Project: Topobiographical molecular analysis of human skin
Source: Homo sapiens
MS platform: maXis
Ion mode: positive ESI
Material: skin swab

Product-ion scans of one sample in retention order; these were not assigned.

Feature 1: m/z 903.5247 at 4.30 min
119.0837:71 227.0574:301 227.1267:98 241.0743:61 245.0688:157 245.1322:53 246.0726:60 263.0797:124 281.0945:51 283.0865:214 284.0869:61 301.0958:315 302.1036:81 319.1034:147 455.2148:56 464.2927:53 471.1891:999 472.1943:249 473.2024:121 477.2098:109 697.1811:48 747.1889:50

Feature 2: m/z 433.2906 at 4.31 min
97.0974:35 107.0857:33 109.1003:33 125.0946:49 131.0837:31 167.1071:48 171.1008:66 189.1134:33 205.1026:25 227.1270:999 228.1297:178 241.1442:52 245.1384:449 246.1398:58 295.1527:32 312.1621:26 397.2224:356 398.2256:45 414.8620:27 415.2328:814 416.2356:202 417.2374:65

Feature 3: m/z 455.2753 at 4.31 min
105.0687:404 114.0932:404 149.0685:404 185.0490:423 197.0958:461 227.1275:519 229.1034:423 241.1383:519 245.1386:480 247.1056:404 253.1047:404 253.2756:404 255.0379:442 261.1092:999 273.0331:442 277.0807:500 310.1106:500 318.0631:480 334.0957:557 348.1071:500 387.2553:423 453.2497:730

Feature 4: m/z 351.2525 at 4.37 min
95.0834:406 99.0399:423 137.1317:389 143.0878:457 151.0950:847 155.0502:474 155.1059:745 158.0753:406 169.9981:406 179.0297:423 181.1000:440 193.0500:457 207.0943:389 215.1457:406 217.0923:406 263.1245:457 289.1820:406 295.1118:457 309.0961:457 313.1805:406 317.2104:423 349.1984:999

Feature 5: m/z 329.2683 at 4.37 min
105.0286:161 127.1125:110 137.0972:80 139.1109:137 145.1212:122 149.0585:999 151.1069:110 155.1041:175 157.1217:125 173.1180:158 193.1203:131 195.1384:170 231.1770:86 233.1112:80 251.0403:86 261.1048:86 275.2014:274 277.2114:137 293.2102:648 294.2108:125 311.2208:303 312.2207:107

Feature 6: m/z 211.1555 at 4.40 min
95.0488:206 99.0794:132 103.0245:86 105.0323:363 108.0921:120 111.0430:148 121.1019:135 125.0961:117 131.0836:92 133.1004:246 135.0466:95 141.0923:120 147.1153:117 149.0591:999 151.1089:304 152.0789:92 152.1109:111 153.0908:89 157.0998:123 175.1093:307 193.1226:483 194.1269:169

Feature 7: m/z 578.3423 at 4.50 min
115.0893:105 125.0942:113 141.0664:166 155.1048:105 201.1234:202 261.1096:530 261.1473:243 262.1447:125 316.2009:109 321.1705:194 337.1035:999 338.1092:627 339.1046:198 365.1333:392 366.1387:214 381.1872:174 409.2685:133 441.2095:591 442.2114:158 494.6946:113 576.3157:150 578.3353:142

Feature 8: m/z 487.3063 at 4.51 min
125.0942:120 161.0211:87 201.1245:90 227.1270:966 228.1294:163 245.1356:346 251.1664:90 261.1113:153 263.1052:80 271.1966:93 285.0988:83 287.1570:80 293.1732:107 299.1495:543 437.3131:97 451.2233:93 452.2524:97 453.2946:93 455.2806:113 469.2434:999 470.2458:156 471.2517:137

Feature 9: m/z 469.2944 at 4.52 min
99.0439:274 149.0976:176 209.1630:209 221.0828:281 227.1269:464 233.0798:411 234.1031:176 243.1221:268 261.1102:999 264.1091:176 269.1378:196 293.1720:281 295.1995:229 335.2197:235 369.6756:202 372.6671:183 415.2281:209 431.2775:222 435.2718:229 451.2293:307 453.3355:235 467.2132:222

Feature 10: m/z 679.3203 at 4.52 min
123.0436:59 197.0959:59 251.1035:59 275.1431:62 283.0580:59 327.2088:64 335.2197:77 337.1040:532 338.1099:267 365.1361:999 366.1384:380 367.1421:85 394.2177:64 395.2012:59 396.2256:59 399.7437:62 427.1943:67 443.2705:72 481.2163:62 493.9652:62 517.0926:64 677.3873:113

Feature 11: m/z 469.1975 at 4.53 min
95.0815:235 117.0664:255 133.0968:265 185.1140:245 209.0518:245 213.1208:245 233.0739:568 241.0643:255 258.1399:274 261.1085:999 262.1069:245 271.9796:265 277.0603:274 279.0981:245 288.0674:245 297.1510:274 352.6998:265 397.1739:343 419.2773:294 429.7253:255 433.2471:314 467.2547:323

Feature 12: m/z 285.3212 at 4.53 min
93.0683:44 97.0653:37 106.0882:46 109.1032:35 117.0879:35 141.0900:40 167.1098:35 167.1406:37 181.1268:37 186.1167:42 208.9991:42 215.1766:35 220.7607:40 240.2319:999 241.2331:267 242.2345:37 245.0535:37 245.1344:46 247.0838:37 261.0981:37 283.0969:40 283.1551:72

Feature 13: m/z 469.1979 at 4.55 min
105.0688:489 120.0473:276 125.0764:234 139.0804:276 143.1092:234 148.1209:287 153.0933:234 176.1129:266 185.1113:298 228.1805:245 246.0661:245 253.1460:298 255.0983:255 261.1093:999 268.3002:255 269.1345:255 296.2470:287 324.1411:287 331.1894:245 367.1302:276 466.2586:276 467.2625:372

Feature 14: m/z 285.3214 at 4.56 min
105.0346:55 106.0853:76 113.0591:251 114.0635:58 121.0602:67 135.0744:88 150.0971:67 153.1302:61 163.0838:76 169.0042:55 170.0111:67 203.1399:64 209.1338:73 212.0599:67 225.1692:85 240.2316:999 241.2356:336 247.0963:79 247.1432:64 249.1947:58 267.1908:96 283.1474:61

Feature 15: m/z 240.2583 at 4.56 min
91.0558:68 95.0843:58 105.0328:717 106.0374:116 106.0697:56 109.0990:61 123.0458:68 127.0767:61 129.0521:61 135.0652:66 141.0876:76 159.0643:78 163.0743:999 164.0768:242 165.1268:58 167.0841:61 179.0005:86 183.1754:192 188.0906:58 195.0497:58 202.1154:68 207.0921:68

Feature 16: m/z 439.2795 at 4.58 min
105.0321:536 131.0838:585 160.1292:512 160.9858:682 161.1321:512 204.1187:536 212.0454:585 219.1361:561 227.1366:585 228.1596:585 239.1499:561 249.1069:609 321.1756:901 356.1809:561 359.7357:731 381.1935:536 399.0723:999 419.2636:633 424.3187:536 437.1967:975 437.2573:877 437.7208:561

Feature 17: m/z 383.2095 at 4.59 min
98.1042:466 99.0775:444 107.0866:533 119.0841:488 195.1385:466 203.1228:488 204.1584:733 205.1966:466 213.1672:488 223.0916:555 263.1298:511 285.0618:488 296.0963:488 300.1539:488 313.2028:488 323.1486:933 324.1407:733 345.2752:488 377.2136:577 381.1542:488 381.1956:488 381.2344:999

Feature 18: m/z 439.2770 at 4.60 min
117.0642:392 146.1049:410 171.0340:374 178.0388:500 183.0988:410 209.0767:410 214.0680:624 225.1483:410 240.1544:500 244.0647:392 249.1507:464 273.1580:392 281.1412:392 295.1562:410 319.1810:374 335.2487:392 361.2265:446 391.1799:410 405.2809:428 436.2700:607 437.2222:696 437.2553:999

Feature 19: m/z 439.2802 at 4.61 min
91.0520:500 105.0362:575 126.1013:525 127.0699:600 127.1125:500 139.1116:999 157.0670:525 189.0926:550 197.0512:575 227.1266:525 245.0793:999 279.2310:525 281.0579:625 293.1819:774 296.0964:600 309.1625:650 315.0528:550 348.1109:550 421.2916:525 424.2570:550 437.2484:575 437.3050:550

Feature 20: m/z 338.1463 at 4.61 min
109.0990:785 120.0864:821 131.0860:856 157.0521:678 162.1381:785 173.0184:749 173.1335:785 178.9949:785 181.0465:678 209.1486:785 217.1187:678 221.1580:821 229.9951:785 241.1785:749 259.0703:964 263.2503:893 289.1347:785 311.0672:785 318.1802:714 319.2272:999 321.1555:714 336.2593:785

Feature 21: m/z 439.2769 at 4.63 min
121.0514:510 125.0920:428 127.0094:448 133.0968:428 173.1388:428 183.0639:428 184.1280:571 190.1275:510 197.0094:448 239.1450:693 245.0740:999 265.1376:510 267.0609:469 293.1377:530 338.2149:469 356.0645:530 364.1004:510 391.1840:571 405.2402:469 407.2444:530 423.2581:469 437.2068:448

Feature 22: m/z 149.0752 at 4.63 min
105.0342:999 123.0612:159 128.9527:151 130.0070:151 131.9501:151 133.1037:151

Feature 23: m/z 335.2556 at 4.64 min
99.0775:244 105.0326:818 105.0688:255 149.0592:999 150.0620:563 171.1432:276 193.1164:255 197.1182:266 213.1266:244 215.1049:266 219.2155:234 223.1748:234 226.1040:244 233.1477:234 244.1145:276 250.1026:255 261.2220:361 286.1068:255 295.0720:276 314.2100:298 317.2021:595 320.1516:287

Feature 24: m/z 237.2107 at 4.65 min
105.0335:750 106.0336:72 123.0480:76 127.1101:54 133.0995:72 139.0077:79 143.0843:101 151.1113:141 157.0958:83 160.9883:148 162.8731:79 162.9213:69 163.0749:999 164.0757:108 170.8858:76 171.0652:83 217.0865:69 222.1424:79 228.1056:90 235.1403:94 235.1983:72

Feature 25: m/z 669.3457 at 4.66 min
109.0664:473 128.0648:719 141.0705:999 143.0831:736 157.0991:982 169.0973:736 171.1199:438 183.1178:455 187.1131:455 206.0806:508 249.1509:649 281.1981:508 341.2126:491 363.2626:473 393.2553:473 431.2725:473 539.8206:473 546.3024:473 565.6394:473 609.2529:824 618.2408:473 653.3852:508

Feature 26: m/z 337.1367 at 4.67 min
148.9739:120 155.1048:203 163.0712:132 195.1664:168 206.1206:114 215.0234:156 224.9844:138 231.0306:126 239.1666:114 240.1208:114 241.1539:150 249.1227:138 251.1792:132 262.1806:120 269.1184:120 291.2042:126 294.2452:138 297.1718:120 313.2031:120 335.1825:526 335.2207:999

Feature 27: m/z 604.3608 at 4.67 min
117.0707:83 125.0955:86 149.0589:142 203.1032:74 227.0558:83 245.0652:102 261.1083:324 280.1522:77 287.1814:117 292.1936:89 328.1987:83 337.0996:182 351.1931:74 358.1462:99 365.1348:999 366.1317:336 397.2039:77 437.1221:89 479.2690:83 529.2598:77 533.3040:89 602.3541:77

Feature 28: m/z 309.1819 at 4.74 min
107.0483:546 119.0483:370 133.0632:521 137.0598:692 147.0420:511 147.0780:351 161.0569:546 162.0657:823 163.0744:575 171.0784:346 178.0778:584 185.0946:453 191.1041:370 207.1349:346 215.1060:380 216.1163:302 229.0856:658 235.0732:877 249.1251:326 255.0997:999 267.1007:555 277.1239:828

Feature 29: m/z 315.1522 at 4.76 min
77.9188:44 105.0329:474 106.0331:88 115.0551:44 119.0820:68 147.0846:55 149.0589:999 150.0625:123 158.1152:46 193.1577:42 197.1126:57 197.9677:61 223.9952:55 224.1083:44 236.1016:53 237.1016:44 245.0627:46 253.0699:44 261.1962:53 277.0690:48 278.0262:46 297.2135:44

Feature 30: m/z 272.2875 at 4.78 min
100.0752:999 105.0320:174 106.0718:174 109.1011:166 143.0735:166 149.0661:159 149.1049:181 172.1487:224 188.0743:181 191.1460:174 216.1121:181 221.2010:203 232.1560:181 234.1411:181 237.1836:441 238.1652:166 239.1911:181 241.1137:210 251.0877:181 252.2042:174 254.2475:297 270.2773:174

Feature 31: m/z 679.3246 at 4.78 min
180.1195:66 251.1485:57 267.0511:60 270.0976:60 297.1648:55 318.1731:51 331.1442:51 335.2175:84 337.1058:611 337.1727:53 338.1121:152 341.1941:60 360.2297:60 365.1354:999 365.1889:51 366.1378:353 367.1369:60 375.0852:55 393.2236:53 431.1319:60 481.2545:60 505.1857:51

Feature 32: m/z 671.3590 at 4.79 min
143.0879:96 163.0724:134 170.1019:92 178.0549:103 197.0422:100 212.0744:111 214.1322:92 226.0174:92 247.1652:96 311.6953:96 315.1240:191 343.1176:100 355.6821:92 365.1343:96 367.1265:92 450.9302:111 471.2591:103 513.6580:103 585.3367:122 613.3169:96 668.3762:115 669.2743:999

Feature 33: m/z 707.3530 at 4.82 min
91.0538:102 93.0721:102 124.9986:102 143.0864:119 165.0880:106 273.1119:97 351.1877:119 365.1341:999 366.1385:300 381.2013:119 391.1091:102 393.2549:127 395.2458:131 419.2389:110 467.7692:102 499.1751:102 545.1732:106 546.2646:106 550.7347:106 608.8685:106 705.4028:119 705.4546:110

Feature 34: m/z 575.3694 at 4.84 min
143.1072:223 213.1133:132 227.1266:205 228.1303:136 245.1333:129 261.1092:895 262.1142:244 335.2184:345 337.1030:999 338.1092:369 365.1359:560 366.1344:324 383.2249:122 387.1982:188 401.2117:279 415.2284:275 539.2859:275 543.3239:118 557.2922:282 557.3255:132 558.3051:226 573.2927:125

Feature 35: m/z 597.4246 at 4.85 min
121.1030:309 137.0930:297 155.1345:286 164.0781:512 169.1309:286 171.0939:297 189.1211:321 197.0123:286 221.1124:297 227.1277:286 228.1272:309 263.1666:345 286.0834:309 291.2380:309 298.1596:333 339.1847:286 370.6588:321 454.1319:297 561.3422:428 581.8354:297 594.2742:309 595.3341:999

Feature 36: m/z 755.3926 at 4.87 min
104.1091:415 105.0677:430 121.1040:446 139.1109:384 143.0831:630 169.0947:569 181.0975:599 183.0936:400 195.1164:630 209.1343:538 214.0915:415 217.0837:384 253.1587:999 347.2214:430 349.1968:630 397.2356:384 416.8288:430 455.2097:968 576.2493:599 750.5792:415 752.3787:461 753.3016:384

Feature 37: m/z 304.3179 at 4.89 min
113.0592:761 118.9388:500 127.1461:524 131.0860:547 137.0922:500 157.1268:500 161.0967:476 179.0723:500 198.1076:547 211.1401:595 223.9923:500 229.2419:547 242.0994:500 251.0971:547 256.2634:999 261.1480:500 271.0950:452 279.1180:547 282.1656:761 289.1482:571 289.1786:476 301.0950:500

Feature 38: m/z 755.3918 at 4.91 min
95.0815:419 155.0811:484 170.1029:612 195.1154:870 196.1191:999 207.1178:612 253.1543:854 254.1640:580 341.7010:451 395.1932:596 411.3223:467 455.2021:774 470.9266:467 505.5879:500 515.6875:451 516.2128:564 575.2446:515 602.9813:467 615.2993:515 616.2994:500 661.3781:500 696.2905:548

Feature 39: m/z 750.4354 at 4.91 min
95.0458:181 103.9022:168 143.0872:261 170.0811:181 173.0995:168 195.1152:429 210.1397:168 212.1235:174 235.1442:241 253.1549:362 267.0868:181 277.1452:181 313.1787:577 335.1832:188 373.2000:530 409.2523:201 493.2468:201 535.3074:181 553.2610:583 613.2855:999 614.2906:436 674.3086:215

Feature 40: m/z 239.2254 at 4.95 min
93.0683:75 95.0873:72 105.0324:525 123.1163:75 147.1232:72 150.9899:79 151.1096:83 163.0755:999 163.1117:72 164.0780:284 165.0804:68 165.1289:90 179.0031:111 181.0278:68 187.1402:72 193.0942:83 195.1163:86 205.1624:93 211.2042:72 223.1732:86 225.1512:83 237.1904:68

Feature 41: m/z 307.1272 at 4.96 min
105.0321:478 127.0789:478 139.0546:500 151.0852:456 165.0881:456 166.0551:565 189.1218:999 206.1204:521 215.1049:500 231.1272:521 244.1890:673 245.1479:500 248.1444:500 251.0183:521 257.1633:543 265.2217:586 266.1667:500 284.0524:478 287.1685:586 289.1766:739 291.1361:586 292.2611:717

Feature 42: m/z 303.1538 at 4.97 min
109.0969:420 119.0820:440 123.0435:460 131.0860:479 149.0619:400 163.0776:999 164.0780:420 165.0549:500 169.0610:479 195.1135:400 201.0991:520 209.0480:420 213.1644:400 221.0621:479 228.0964:500 243.1028:440 264.1349:420 265.0113:520 267.0673:440 273.1613:440 285.2801:700 287.7671:420

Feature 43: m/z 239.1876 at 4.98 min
105.0329:770 106.0350:100 115.0807:53 123.1141:66 127.1170:63 139.0733:63 143.1068:66 163.0748:999 164.0778:158 165.0814:60 176.9290:60 178.0574:74 179.0404:63 183.0611:53 184.1495:58 199.0658:50 199.1443:55 203.1682:60 211.1083:60 219.1712:68 223.1925:58 225.1005:87

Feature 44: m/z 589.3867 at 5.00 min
97.1001:248 107.0844:113 111.0811:116 125.0950:134 139.0749:119 153.0882:125 213.1107:277 227.1268:555 365.1900:107 383.2063:489 384.2058:152 397.2210:346 401.2171:999 402.2200:298 415.2311:450 416.2352:176 503.3375:110 535.2874:149 553.3012:832 554.3064:385 571.3085:576 572.3102:397

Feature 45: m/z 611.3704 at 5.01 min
107.0899:615 125.0631:640 125.0946:871 227.1265:794 243.1246:717 275.1201:769 283.1518:794 285.1258:589 331.0141:615 343.2244:615 365.1366:999 372.1147:666 375.2201:692 398.2030:666 403.2201:897 435.0295:589 457.7148:666 463.7491:589 471.6952:692 554.3010:666 609.3074:666 609.4137:640

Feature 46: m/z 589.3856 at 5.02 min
125.0982:95 213.1118:338 227.1271:545 228.1292:84 245.1391:125 337.1066:134 343.1472:86 383.2066:443 384.2099:84 397.2227:322 401.2183:999 402.2207:120 407.2039:82 415.2335:486 429.2419:114 535.2935:111 553.3000:427 554.3031:198 555.3010:107 571.3113:436 572.3168:145 573.3176:102

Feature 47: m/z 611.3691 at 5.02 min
129.0725:916 133.1038:638 200.1193:666 211.0883:888 222.0833:638 227.1277:638 235.0246:638 235.1496:666 244.0929:694 261.1515:805 267.0925:722 267.1566:999 283.1586:722 284.0392:638 295.1634:666 333.1845:638 366.1331:777 369.6834:638 402.1366:722 523.7285:722 593.7656:722 609.3316:916

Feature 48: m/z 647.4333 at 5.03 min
105.0342:62 109.0638:57 125.0988:59 149.0598:82 159.1145:67 198.0714:64 219.0979:57 291.0685:69 303.1216:129 333.2026:79 335.2218:96 337.1058:999 338.1061:119 363.2210:62 365.1328:136 400.2371:59 403.2417:59 416.2607:64 492.7379:59 535.3951:62 587.2673:64 645.3920:109

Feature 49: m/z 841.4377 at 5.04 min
91.0558:728 105.0680:525 108.0549:440 119.0834:711 123.0810:474 125.0942:440 131.0473:423 131.0851:474 137.0619:423 143.0814:508 166.0730:423 167.0823:711 181.1044:440 183.1210:508 203.0889:542 207.1064:999 279.1707:558 337.1042:644 481.2203:779 541.2381:592 655.7860:491 841.4404:576

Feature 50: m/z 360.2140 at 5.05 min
95.0505:31 105.0332:194 111.0808:33 147.0798:36 163.0753:999 163.1218:32 164.0792:139 165.0793:55 177.0878:30 187.0776:31 197.1126:30 210.0956:37 225.1125:32 229.1094:35 260.1498:33 297.2093:32 317.2092:31 341.1940:32 343.2156:32 347.1619:42 353.2264:40 358.2325:33

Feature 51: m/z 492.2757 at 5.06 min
105.0333:243 117.0912:346 149.0217:163 149.0599:999 150.0620:149 163.0775:86 193.0840:601 211.0942:151 212.0991:54 223.1717:54 265.1079:201 298.0701:58 309.1319:58 337.1028:64 341.1001:734 342.1129:72 399.1427:82 413.2113:54 422.1627:64 476.1983:58 489.3146:56 490.3194:54

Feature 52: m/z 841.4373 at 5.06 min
105.0703:911 129.0677:537 141.0653:587 167.0865:475 171.0876:375 173.1491:337 179.0865:475 194.0983:462 219.1131:412 221.1311:362 245.0759:400 279.1720:999 305.0302:337 337.1369:362 339.1941:387 456.2226:412 481.2171:812 486.1439:362 541.2338:512 542.2433:500 662.2876:425 837.4020:350

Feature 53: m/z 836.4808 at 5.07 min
141.0663:696 143.0825:999 148.0893:500 153.0686:696 155.0834:660 167.0855:482 167.1071:660 171.1109:518 222.1430:535 245.1237:482 279.1767:785 280.1670:571 339.2091:482 340.1964:607 399.2209:839 400.2302:535 421.1992:535 639.3017:785 699.3266:660 700.3289:768 701.3256:553 759.3381:535

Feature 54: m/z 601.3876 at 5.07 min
111.0451:77 111.0828:83 227.1283:93 261.1123:166 262.1127:90 284.3036:80 287.1636:83 303.1200:118 337.1035:86 365.1367:999 366.1392:240 397.2198:112 413.2179:166 414.2166:102 415.2354:170 416.2278:83 423.7574:83 444.2251:80 569.5607:77 583.3114:243 584.3146:115 599.3350:99

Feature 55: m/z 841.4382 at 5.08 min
130.0749:575 131.0867:620 157.1006:500 159.0767:454 195.1148:878 206.1058:424 221.1293:454 225.1273:454 229.1003:439 233.1555:560 243.1337:424 279.1720:999 280.1765:590 339.1943:530 340.2030:696 362.1641:560 482.2181:560 555.2369:515 561.2545:484 601.2714:606 661.2880:484 675.1620:484

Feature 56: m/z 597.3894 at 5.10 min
141.1135:221 151.1096:191 161.0999:191 185.1329:175 190.1384:175 211.0910:198 211.1329:290 215.0903:183 227.1268:366 233.0778:183 247.0963:175 249.0838:175 257.0772:191 337.0963:358 337.2137:229 353.1815:213 355.1721:213 355.2096:191 382.2035:183 464.1599:198 594.3416:366 595.3442:999

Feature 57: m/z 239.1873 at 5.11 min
99.0755:35 105.0333:374 106.0335:60 121.0317:35 123.0415:33 123.1230:37 125.0987:40 145.0207:37 163.0743:999 164.0791:175 164.0984:49 164.1621:49 177.0984:38 181.0827:35 185.1005:33 195.9170:43 197.1210:35 198.1858:64 219.1595:33 220.1732:35 223.1688:35 237.1935:33

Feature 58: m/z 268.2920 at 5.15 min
95.0873:758 107.0837:792 125.0976:551 135.0790:758 191.0992:654 199.0714:964 201.1245:723 207.1379:654 208.1119:723 209.1112:758 209.1889:654 210.1879:826 231.1332:758 249.1397:586 251.2007:620 261.0324:999 266.2492:689

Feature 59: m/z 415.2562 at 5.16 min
91.0534:95 104.0613:44 105.0362:45 105.0706:76 108.0926:47 111.0808:53 119.0853:999 120.0887:140 135.0790:93 149.0612:44 211.1373:47 227.1246:44 243.1028:51 256.0804:45 281.1390:116 282.1441:45 293.2160:47 306.6751:53 355.0448:47 360.2485:47 379.2802:72 388.1776:57

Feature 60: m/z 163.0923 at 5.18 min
91.0520:61 92.9648:61 97.9586:56 104.0199:53 105.0330:999 105.0586:59 106.0332:51 123.0877:61 139.0570:53 159.0643:59

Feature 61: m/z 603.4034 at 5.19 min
97.1022:43 107.0843:54 125.0967:114 153.0904:113 171.1010:56 227.1280:435 228.1301:64 261.1082:68 365.1367:175 366.1375:59 397.2230:395 398.2216:152 399.2287:57 415.2326:999 416.2360:271 417.2350:65 549.3047:99 567.3168:310 568.3203:166 569.3207:70 585.3266:371 586.3298:154

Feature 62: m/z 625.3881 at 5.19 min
93.0665:52 114.1039:52 122.0796:52 125.0929:84 140.0858:62 145.0615:56 227.1271:126 310.2340:74 335.2209:134 337.1044:999 337.2355:229 338.1057:408 339.1124:76 351.1634:52 360.1620:60 364.9129:64 416.2283:60 417.2289:72 418.1857:52 587.3380:56 623.2648:128 623.3367:95

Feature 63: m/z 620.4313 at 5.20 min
97.1017:143 107.0847:133 109.0991:153 125.0975:156 153.0918:169 227.0409:123 227.1275:402 310.2327:153 337.1030:773 365.1306:176 397.2221:219 398.2225:259 415.2355:999 416.2307:166 434.2493:110 549.3206:120 567.3127:498 568.3205:349 585.3266:823 586.3265:637 603.3428:196 617.3712:129
